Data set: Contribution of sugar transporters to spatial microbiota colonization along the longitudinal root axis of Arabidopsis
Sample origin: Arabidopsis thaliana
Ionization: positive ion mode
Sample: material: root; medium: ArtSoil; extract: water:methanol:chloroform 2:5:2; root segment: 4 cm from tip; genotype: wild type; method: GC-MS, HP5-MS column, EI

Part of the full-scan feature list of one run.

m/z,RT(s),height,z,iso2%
392.170,806,9.2e3,-,-
75.104,807,8.2e3,1,9
317.139,807,1.7e4,-,-
163.061,807,1.7e4,1,9
117.035,807,1.5e4,1,27
204.094,807,1.2e4,-,-
150.050,807,1.2e4,-,-
151.036,807,9.3e3,-,-
360.157,807,8.7e3,-,-
205.098,807,8.5e3,-,-
99.026,807,7.3e3,-,-
177.073,807,6.9e3,1,14
130.059,807,6.7e3,-,-
111.026,807,6.4e3,-,-
61.011,807,5.8e3,-,-
115.014,807,4.7e3,-,-
242.112,807,4.5e3,-,-
141.068,807,3.3e3,-,-
109.031,807,3.2e3,-,-
185.053,807,2.9e3,-,-
247.101,807,2.6e3,-,-
60.030,807,2.6e3,-,-
139.059,807,2.5e3,-,-
243.105,807,1.9e4,-,-
345.135,807,1.9e4,1,-
318.145,807,1.7e4,-,-
113.041,807,1.7e4,1,-
221.081,807,1.5e4,1,13
103.056,807,1.4e4,-,-
331.147,807,1.4e4,-,-
231.087,807,1.4e4,-,-
255.085,807,1.2e4,1,-
189.077,807,1.1e4,-,-
155.054,807,1.1e4,-,-
159.065,807,1.1e4,1,15
319.136,807,1.0e4,1,-
215.089,807,1.0e4,1,-
435.183,807,1.0e4,1,25
291.123,807,9.3e3,1,14
271.114,807,9.1e3,-,-
89.041,807,9.0e3,-,-
81.033,807,8.3e3,-,-
347.144,807,8.1e3,1,-
246.105,807,7.7e3,-,-
101.040,807,7.5e3,-,-
157.063,807,7.4e3,-,-
142.045,807,7.2e3,-,-
177.074,807,6.9e3,-,-
244.108,807,6.4e3,-,-
72.038,807,6.2e3,-,-
332.155,807,6.2e3,-,-
230.106,807,6.1e3,-,-
127.052,807,5.2e3,-,-
175.058,807,5.2e3,-,-
362.145,807,5.0e3,1,-
270.109,807,4.9e3,-,-
118.997,807,4.6e3,-,-
105.032,807,4.5e3,-,-
229.098,807,4.5e3,-,-
361.161,807,4.3e3,-,-
69.029,807,4.0e3,-,-
239.055,807,3.9e3,1,-
103.011,807,3.8e3,-,-
153.063,807,3.7e3,-,-
308.138,807,3.6e3,-,-
128.059,807,3.4e3,-,-
91.054,807,3.1e3,-,-
333.148,807,3.1e3,-,-
272.113,807,3.0e3,-,-
379.163,807,2.9e3,1,23
303.125,807,2.9e3,-,-
125.040,807,2.8e3,-,-
67.053,807,2.7e3,-,-
247.105,807,2.5e3,-,-
348.145,807,2.5e3,-,-
85.045,807,2.3e3,-,-
95.046,807,2.3e3,-,-
265.110,807,2.3e3,-,-
405.173,807,2.3e3,-,-
216.090,807,2.2e3,-,-
139.055,807,2.2e3,-,-
253.015,807,3.2e3,-,-
309.134,807,3.1e3,-,-
190.082,807,2.8e3,-,-
309.130,808,3.0e3,1,-
277.145,809,2.4e3,1,-
333.133,810,4.2e3,1,20
219.092,810,2.6e3,-,-
189.077,810,4.7e3,-,-
307.151,810,3.1e3,-,-
205.103,810,2.7e3,-,-
217.079,812,1.6e4,-,-
126.016,812,2.3e3,-,-
218.093,813,4.5e3,-,-
129.036,813,6.0e3,-,-
251.088,813,5.4e3,-,-
257.102,813,2.6e3,-,-
317.156,813,1.0e4,1,11
201.128,813,4.5e3,1,-
103.016,813,4.3e3,-,-
117.035,813,4.2e3,-,-
117.068,813,3.6e3,-,-
152.081,813,2.9e3,-,-
247.115,814,2.8e3,-,-
83.083,814,2.3e3,-,-
356.112,814,3.2e3,1,20
370.128,814,2.6e3,-,-
299.069,814,5.9e3,1,17
133.053,815,2.9e3,-,-
276.088,817,5.3e3,-,-
86.005,817,2.2e3,-,-
218.086,817,4.0e3,-,-
221.082,817,3.1e3,-,-
355.066,817,2.6e3,1,27
292.130,817,6.7e3,1,17
171.073,819,5.3e3,1,-
218.083,820,4.2e3,-,-
257.099,821,2.5e3,-,-
334.199,823,2.2e3,-,-
392.170,823,6.0e3,1,-
302.120,823,5.3e3,1,-
189.075,825,3.5e3,-,-
218.082,826,5.5e3,-,-
133.040,826,3.7e3,-,-
267.997,826,2.8e3,-,-
248.986,826,2.6e3,-,-
207.031,826,1.7e4,1,14
266.998,826,1.0e4,-,-
458.969,826,9.8e3,1,33
475.000,826,8.6e3,1,37
324.985,826,8.5e3,1,-
295.101,826,5.3e3,-,-
326.971,826,5.3e3,-,-
433.081,826,4.4e3,1,-
415.038,826,3.6e3,-,-
265.023,826,3.3e3,-,-
413.053,826,3.1e3,1,-
384.954,826,2.9e3,-,-
489.052,826,2.6e3,1,38
268.992,826,2.6e3,-,-
339.035,826,2.4e3,-,-
219.075,828,2.8e3,-,-
299.068,828,2.3e3,-,-
133.013,829,2.2e3,-,-
189.076,831,2.7e3,-,-
191.090,831,1.3e4,1,10
219.080,831,3.1e3,-,-
292.131,832,5.5e3,-,-
333.130,833,7.6e3,1,-
117.070,833,4.8e3,-,-
319.149,833,4.6e3,-,-
151.038,833,3.2e3,1,-
331.115,833,2.4e3,-,-
305.137,833,1.8e4,1,15
221.082,833,1.7e4,1,-
133.013,833,1.2e4,-,-
129.071,833,1.2e4,-,-
133.044,833,9.6e3,-,-
285.057,833,9.4e3,1,-
67.017,833,9.1e3,1,-
231.086,833,8.5e3,-,-
143.050,833,7.5e3,1,-
303.122,833,7.4e3,1,-
301.088,833,6.4e3,1,-
229.104,833,6.2e3,1,-
207.032,833,5.2e3,-,-
213.027,833,4.6e3,-,-
72.038,833,4.5e3,-,-
163.094,833,3.5e3,1,-
115.055,833,3.4e3,-,-
99.027,833,3.4e3,-,-
117.032,833,3.3e3,-,-
215.065,833,3.2e3,-,-
287.045,833,2.5e3,-,-
131.034,833,1.5e4,1,-
150.051,833,4.8e3,-,-
185.056,833,4.6e3,-,-
232.091,833,4.2e3,-,-
245.099,833,3.7e3,-,-
437.165,833,3.7e3,1,-
141.036,833,2.8e3,-,-
67.049,833,2.2e3,-,-
105.032,834,4.1e3,-,-
218.082,835,5.3e3,-,-
285.221,837,1.2e4,1,-
129.038,837,8.3e3,-,-
69.068,837,2.2e3,-,-
258.221,838,5.9e3,1,9
174.111,838,4.1e3,-,-
204.096,838,4.0e3,-,-
191.089,839,5.3e3,1,18
118.074,839,4.3e3,-,-
209.130,839,2.5e3,-,-
305.138,839,6.1e3,1,17
133.014,839,3.2e3,-,-
133.045,839,3.1e3,-,-
333.134,839,1.6e4,1,16
117.071,839,1.2e4,-,-
143.052,839,3.7e3,-,-
189.076,839,3.0e3,-,-
231.114,839,2.7e3,-,-
345.135,839,2.3e3,-,-
423.181,839,2.2e3,1,22
292.131,840,1.4e4,1,15
147.172,840,3.8e3,-,-
271.115,840,2.2e3,-,-
129.069,840,3.1e3,-,-
316.100,844,1.2e4,-,-
173.063,844,6.2e3,-,-
89.041,844,5.0e3,-,-
172.095,844,3.9e3,-,-
117.067,844,2.5e3,-,-
174.110,845,2.5e3,-,-
379.175,848,5.0e3,1,20
146.073,848,5.6e3,-,-
61.011,849,3.6e3,-,-
422.143,849,2.2e3,-,-
257.096,849,4.2e3,-,-
230.091,849,2.8e3,-,-
89.041,849,1.6e4,1,-
231.084,849,1.4e4,-,-
131.035,849,1.3e4,-,-
158.046,849,1.0e4,-,-
133.013,849,9.5e3,-,-
103.055,849,6.8e3,-,-
176.038,849,5.5e3,-,-
113.040,849,4.8e3,-,-
232.087,849,4.7e3,-,-
264.105,849,3.8e3,1,-
205.102,849,3.8e3,-,-
288.105,849,3.6e3,1,-
72.038,849,3.6e3,-,-
163.061,849,3.6e3,-,-
134.045,849,3.2e3,-,-
156.058,849,2.9e3,-,-
99.027,849,2.7e3,-,-
244.110,849,2.5e3,-,-
91.053,849,2.2e3,-,-
117.036,850,1.3e4,1,14
189.075,850,7.0e3,-,-
191.089,850,6.2e3,1,-
101.040,850,5.9e3,-,-
172.092,850,4.1e3,-,-
288.108,850,3.2e3,-,-
150.051,850,2.7e3,-,-
132.039,850,2.5e3,-,-
214.093,850,2.3e3,-,-
133.058,850,1.3e4,-,-
143.051,850,8.4e3,-,-
361.162,850,2.8e3,-,-
271.112,852,2.6e3,-,-
257.099,853,8.9e3,1,12
129.070,854,1.2e4,-,-
83.012,854,7.4e3,-,-
204.095,854,6.6e3,-,-
271.114,854,5.3e3,1,18
219.094,854,5.0e3,-,-
347.146,854,4.6e3,1,18
345.132,854,4.3e3,1,-
163.094,854,3.8e3,-,-
203.087,854,2.6e3,-,-
244.120,854,2.5e3,-,-
335.148,854,1.2e4,1,15
243.120,854,1.0e4,-,-
218.103,854,8.2e3,-,-
231.117,854,5.2e3,-,-
292.130,854,4.8e3,-,-
317.138,854,4.2e3,-,-
435.181,854,3.1e3,1,31
264.105,854,3.9e3,-,-
295.100,856,7.7e3,1,20
369.117,856,4.0e3,-,-
341.013,856,2.5e3,1,-
231.115,856,2.2e3,-,-
207.031,856,9.0e3,1,20
281.048,856,8.2e3,1,18
218.104,856,6.3e3,-,-
355.064,856,2.9e3,1,-
129.067,856,1.0e4,-,-
133.038,856,4.2e3,-,-
219.092,856,4.2e3,-,-
117.037,857,5.0e3,-,-
205.102,857,2.8e3,-,-
345.167,858,3.1e3,1,-
213.082,858,1.1e4,1,7
129.057,858,1.5e4,-,-
130.064,858,5.8e3,-,-
227.098,858,2.7e3,-,-
217.077,858,8.4e3,-,-
84.027,858,2.4e3,-,-
127.024,861,3.6e3,-,-
189.075,861,1.2e4,1,-
78.023,861,7.7e3,-,-
271.113,861,6.8e3,-,-
333.167,861,6.7e3,1,-
133.013,861,6.4e3,-,-
228.066,861,6.1e3,-,-
319.147,861,5.6e3,1,22
134.042,861,5.0e3,-,-
257.098,861,3.8e3,-,-
184.039,861,2.8e3,-,-
451.209,861,2.7e3,1,-
155.057,861,2.7e3,-,-
170.072,861,2.6e3,-,-
229.099,861,2.3e3,-,-
129.068,861,1.2e4,-,-
169.066,861,1.2e4,-,-
243.117,861,1.1e4,-,-
271.115,861,7.7e3,1,-
117.036,861,7.6e3,-,-
133.045,861,6.5e3,-,-
305.137,861,5.9e3,-,-
331.155,861,5.8e3,-,-
450.204,861,5.3e3,-,-
345.132,861,5.1e3,1,-
467.207,861,5.0e3,1,26
203.089,861,4.5e3,-,-
172.077,861,4.0e3,-,-
241.075,861,3.8e3,-,-
221.083,861,3.7e3,1,15
81.033,861,3.5e3,-,-
232.092,861,3.2e3,-,-
332.159,861,3.1e3,-,-
435.181,861,3.0e3,1,29
244.117,861,2.9e3,-,-
347.143,861,2.6e3,1,25
229.102,861,2.5e3,-,-
318.138,861,2.3e3,-,-
129.035,861,1.1e4,-,-
143.052,861,5.8e3,1,-
231.091,861,3.7e3,-,-
126.019,861,2.4e3,-,-
101.038,861,2.4e3,-,-
306.140,861,2.2e3,-,-
179.086,862,2.7e3,-,-
173.062,862,1.8e4,1,9
316.100,862,1.1e4,-,-
157.061,862,9.2e3,-,-
245.101,862,5.2e3,-,-
288.139,863,2.9e3,-,-
172.095,864,2.4e3,-,-
103.056,864,1.7e4,1,-
364.174,864,6.2e3,1,15
277.143,864,5.8e3,-,-
173.084,864,3.2e3,-,-
305.138,868,1.4e4,-,-
365.161,868,6.2e3,1,20
163.064,868,2.5e3,-,-
157.066,868,1.8e4,1,-
129.067,868,1.7e4,-,-
247.115,868,1.7e4,1,10
89.041,868,9.0e3,1,-
191.088,868,8.4e3,1,10
229.104,868,6.5e3,-,-
334.142,868,6.1e3,-,-
306.140,868,5.4e3,-,-
221.089,868,5.4e3,1,-
435.180,868,4.9e3,1,20
345.133,868,3.9e3,1,-
301.125,868,3.1e3,-,-
207.101,868,2.9e3,-,-
406.177,868,2.7e3,1,28
233.100,868,2.3e3,-,-
129.070,868,1.8e4,-,-
319.153,868,1.7e4,1,19
261.128,868,1.3e4,-,-
117.036,868,1.3e4,1,12
220.095,868,1.1e4,-,-
204.096,868,9.7e3,-,-
133.041,868,9.1e3,-,-
143.052,868,6.2e3,1,16
206.105,868,4.8e3,-,-
335.141,868,4.4e3,1,-
169.067,868,4.2e3,-,-
361.132,868,3.8e3,1,-
271.082,868,3.7e3,-,-
230.109,868,3.3e3,-,-
246.103,868,2.6e3,-,-
257.104,868,2.3e3,-,-
243.093,868,1.5e4,-,-
259.114,868,1.3e4,-,-
131.040,868,1.2e4,-,-
133.045,868,9.1e3,-,-
245.095,868,8.0e3,-,-
130.055,868,6.7e3,-,-
146.079,868,6.5e3,-,-
244.096,868,4.6e3,-,-
317.130,868,4.4e3,-,-
262.127,868,3.8e3,-,-
99.040,868,3.7e3,-,-
72.038,868,3.3e3,-,-
358.139,868,2.9e3,-,-
150.049,868,2.8e3,-,-
231.098,868,2.8e3,-,-
101.043,868,2.7e3,-,-
215.089,868,2.6e3,-,-
318.134,868,2.4e3,-,-
102.045,868,2.4e3,-,-
187.106,868,1.3e4,-,-
316.129,868,8.5e3,-,-
